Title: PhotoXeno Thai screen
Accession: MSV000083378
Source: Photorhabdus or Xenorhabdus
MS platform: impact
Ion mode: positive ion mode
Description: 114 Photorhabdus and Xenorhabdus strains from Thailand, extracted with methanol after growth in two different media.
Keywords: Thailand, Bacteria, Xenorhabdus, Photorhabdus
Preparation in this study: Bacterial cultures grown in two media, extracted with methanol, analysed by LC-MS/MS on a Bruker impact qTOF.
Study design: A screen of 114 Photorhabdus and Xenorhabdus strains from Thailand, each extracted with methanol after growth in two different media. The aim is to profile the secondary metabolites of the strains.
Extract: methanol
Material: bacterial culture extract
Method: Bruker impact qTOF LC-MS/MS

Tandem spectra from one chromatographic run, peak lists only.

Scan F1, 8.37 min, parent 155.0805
95.0480 4
101.0376 3
102.0449 7
103.0522 3
105.0438 8
115.0534 73
116.0583 9
126.0460 13
127.0535 42
128.0611 100
129.0437 3
129.0687 44
130.0739 3
142.0763 3
145.0637 9
151.0536 4
152.0619 51
153.0689 96

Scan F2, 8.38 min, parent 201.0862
115.0533 96
116.0594 14
117.0689 43
127.0537 14
128.0612 61
129.0689 45
130.0726 5
133.0638 5
141.0693 16
143.0849 16
152.0614 13
153.0692 55
154.0763 30
155.0599 26
155.0848 100
156.0883 15
165.0697 22
183.0804 15

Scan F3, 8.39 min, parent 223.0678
112.0221 28
115.0536 49
116.0635 25
121.0281 28
128.0623 56
129.0677 85
142.0725 34
149.0212 30
153.0689 33
155.0871 39
165.0717 31
166.0769 53
167.0827 27
181.1017 50
189.0709 45
191.0847 100
192.0880 44
195.1170 30

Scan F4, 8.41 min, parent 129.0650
101.0382 21
102.0432 49
102.9677 19
103.0512 53
105.0420 13
105.0679 38
112.9543 23
115.0540 25
118.9079 15
126.0446 28
127.0544 47
129.0672 100

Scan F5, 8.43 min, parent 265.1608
95.0824 23
97.9685 24
105.0330 79
114.0029 30
115.0524 61
117.0693 28
123.0442 100
129.0684 27
155.0827 20
165.0931 20
181.0630 32
191.0867 39
192.0898 69
199.0643 23
208.0766 23
220.0894 24
221.1590 22
229.0846 20

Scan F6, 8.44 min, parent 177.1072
101.0023 26
102.9989 21
103.0516 19
114.0452 19
115.0541 100
116.0594 18
117.0698 34
128.0614 79
128.1440 15
129.0686 43
134.9750 15
141.0714 15
152.0612 33
153.0687 22
154.0776 44
155.0838 45
156.0883 16
165.0701 27

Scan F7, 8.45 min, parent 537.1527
102.0664 83
124.0803 63
133.0853 85
146.0931 24
177.1125 27
239.1065 58
243.0472 98
254.1295 45
255.1354 21
285.0938 23
340.0753 98
341.0835 100
342.0867 26
389.0830 44
428.0925 21
431.1308 83
432.1339 36
519.1474 25

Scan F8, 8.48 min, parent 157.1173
97.9885 10
106.9754 11
109.9905 9
115.0535 79
127.0541 30
128.0603 100
128.1588 12
129.0461 11
129.0690 24
130.0737 11
140.0670 13
141.0681 11
152.0607 24
153.0697 33
153.0996 15
154.0763 27
155.0601 37
155.0852 32

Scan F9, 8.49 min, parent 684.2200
99.0797 9
102.0664 57
115.0744 7
117.0906 12
124.0798 48
133.0852 100
134.0889 8
144.0765 22
146.0927 26
155.0975 10
166.0905 15
168.1072 13
177.1118 52
188.1026 10
190.1184 7
329.0481 16
430.0949 49
431.1003 15

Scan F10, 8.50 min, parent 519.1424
99.0808 5
102.0663 77
111.0722 11
117.0907 4
124.0796 71
131.0687 7
133.0852 100
134.0874 6
144.0764 9
146.0933 30
155.0983 20
157.1236 4
164.0932 4
166.0898 10
168.1062 5
177.1122 31
188.1038 7
221.1419 6

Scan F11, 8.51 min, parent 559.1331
99.0788 12
102.0666 74
111.0717 6
115.0742 6
117.0896 10
124.0798 59
131.0690 8
133.0853 100
144.0761 28
146.0931 33
155.0986 12
157.1219 5
166.0897 15
168.1072 10
177.1123 38
188.1030 10
190.1199 6
221.1371 6

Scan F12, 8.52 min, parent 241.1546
98.0587 29
105.0444 25
105.0682 27
107.0485 41
120.0795 52
129.0709 44
148.9605 26
153.0717 27
154.0720 100
163.9826 26
165.0691 67
167.0826 38
175.9183 29
181.1012 29
191.0874 32
196.0769 51
212.0828 31
225.0768 38

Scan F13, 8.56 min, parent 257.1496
111.0428 25
115.0536 28
117.0691 56
118.0716 7
127.0757 4
128.0617 13
129.0688 11
131.0842 8
153.0694 6
155.0600 4
157.0645 17
171.0794 5
185.0606 4
226.0860 31
227.0896 11
254.0810 100
255.0847 25
257.1530 22

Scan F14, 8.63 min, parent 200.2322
98.0583 96
100.0742 44
115.0539 64
124.1112 36
128.0605 61
129.0681 40
141.0696 59
143.0838 36
145.1008 21
154.0753 100
155.0632 29
155.0863 57
158.0829 55
165.0699 31
169.1005 27
169.1321 33
195.1127 22
197.1238 20

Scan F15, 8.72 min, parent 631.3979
99.0797 12
102.0662 62
115.0749 8
117.0906 12
124.0796 67
131.0698 8
133.0854 100
144.0765 18
146.0932 30
155.0994 15
157.1225 7
166.0898 19
168.1064 10
177.1118 37
188.1024 11
221.1384 10
327.1964 53
328.1988 8

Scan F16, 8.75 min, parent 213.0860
98.0589 12
103.0528 20
104.0595 10
107.0481 100
109.0275 12
115.0529 14
121.0279 15
128.0602 17
129.0689 11
135.0439 29
141.0697 14
152.0614 62
165.0703 76
166.0768 35
167.0844 25
176.0620 17
177.0694 22
195.0781 13

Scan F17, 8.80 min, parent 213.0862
103.0533 29
107.0479 100
108.0508 10
109.0277 10
115.0532 10
121.0272 13
128.0609 17
129.0686 9
135.0433 51
141.0693 11
151.0538 10
152.0616 55
153.0659 10
165.0698 60
166.0765 19
167.0848 26
176.0616 21
177.0695 17

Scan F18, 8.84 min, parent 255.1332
103.0531 14
107.0481 65
109.0274 5
121.0276 7
123.0432 9
135.0434 80
136.0469 7
152.0614 30
153.0664 5
165.0699 27
166.0767 12
167.0853 32
176.0619 7
177.0696 20
195.0802 22
212.0827 5
213.0906 100
214.0940 14

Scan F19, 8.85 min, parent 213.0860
103.0531 28
104.0613 11
107.0478 100
108.0502 7
109.0279 9
115.0534 12
121.0274 12
128.0614 21
129.0679 11
135.0436 45
141.0702 7
152.0616 59
165.0700 47
166.0762 19
167.0851 24
176.0620 14
177.0696 20
194.0724 7

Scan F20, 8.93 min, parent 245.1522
95.0820 22
98.0600 24
98.9756 28
103.0538 36
105.0662 25
107.0334 17
109.1036 21
116.9646 18
120.0801 100
121.0843 25
130.0650 21
131.0492 19
133.9494 23
143.0729 43
144.0818 22
149.0458 28
153.8929 21
154.0734 83

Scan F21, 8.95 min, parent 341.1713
111.0547 24
115.0545 18
117.0667 10
134.9551 15
136.0202 44
155.0840 27
178.0780 12
193.0889 35
194.0961 18
205.0942 11
206.0950 9
220.0876 12
237.0616 16
238.0696 29
266.0623 100
267.0673 22
268.0602 10
284.0727 30

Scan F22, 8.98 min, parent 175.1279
96.9933 16
97.9690 12
100.9364 12
101.0006 18
103.0531 19
105.0680 11
105.9581 11
115.0533 71
116.0598 28
117.0692 100
118.0695 19
123.0903 9
128.0609 79
129.0656 9
130.0626 10
144.0558 13
145.0776 18
173.0607 11

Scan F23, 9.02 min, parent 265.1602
98.9739 20
99.0423 16
107.0852 51
108.0875 18
109.0980 23
110.9734 38
117.0680 19
119.0859 22
124.9989 100
129.0552 15
135.0841 29
183.0524 19
191.0864 20
192.0947 28
202.0762 22
220.0900 22
221.0900 17
241.2148 16

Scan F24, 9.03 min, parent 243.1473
98.0599 24
98.9735 21
107.0857 100
114.9953 16
118.0607 16
120.0814 66
123.0034 20
135.0802 28
153.0655 40
154.0719 68
155.0775 20
162.9755 16
167.0822 20
168.9178 20
178.9970 17
179.0640 18
211.0788 18
240.0986 30

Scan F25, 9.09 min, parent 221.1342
97.9900 13
105.0670 14
107.0484 25
117.0699 11
120.0833 10
126.9985 12
131.0317 13
131.0862 11
133.1003 11
134.9555 39
135.0430 11
144.0356 12
149.0195 14
149.1339 13
165.0699 17
191.0846 100
192.0892 16
211.0747 11

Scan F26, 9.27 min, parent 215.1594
103.0522 2
107.0480 2
134.9561 2
135.0436 10
158.1903 100
159.1934 10
192.0936 3
211.1445 5
212.1460 2
213.0903 9

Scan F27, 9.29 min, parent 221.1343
95.0850 23
101.9203 14
109.1001 13
115.0549 15
116.0541 12
118.9238 19
118.9471 63
120.9900 12
124.0057 11
135.0468 13
139.0318 11
145.0596 17
148.0729 15
155.0477 10
189.0683 18
191.0850 100
192.0889 14
206.0839 13

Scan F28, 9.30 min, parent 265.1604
107.0482 52
123.0423 6
129.0724 7
135.0424 46
136.9285 7
141.0710 6
152.0611 18
165.0726 14
167.0850 23
177.0719 8
185.0969 12
191.0855 11
192.0949 12
195.0794 9
197.0608 6
203.0840 8
213.0900 100
214.0957 8

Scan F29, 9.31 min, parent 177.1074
97.9962 23
101.0026 14
103.0506 17
105.0684 13
110.0955 21
115.0528 20
116.0017 15
117.0680 80
120.0667 13
123.9407 18
125.0480 16
128.0613 100
129.0675 30
133.1059 17
134.0829 15
134.0928 17
138.0297 17
161.9471 16

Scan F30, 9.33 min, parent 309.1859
105.0688 5
109.0099 18
115.0533 18
117.0691 6
123.0258 10
128.0614 15
129.0687 53
130.0766 100
131.0802 7
134.0180 8
135.0255 75
136.0297 11
136.9743 6
147.0269 7
148.0337 10
161.0420 28
162.0460 5
163.0575 9
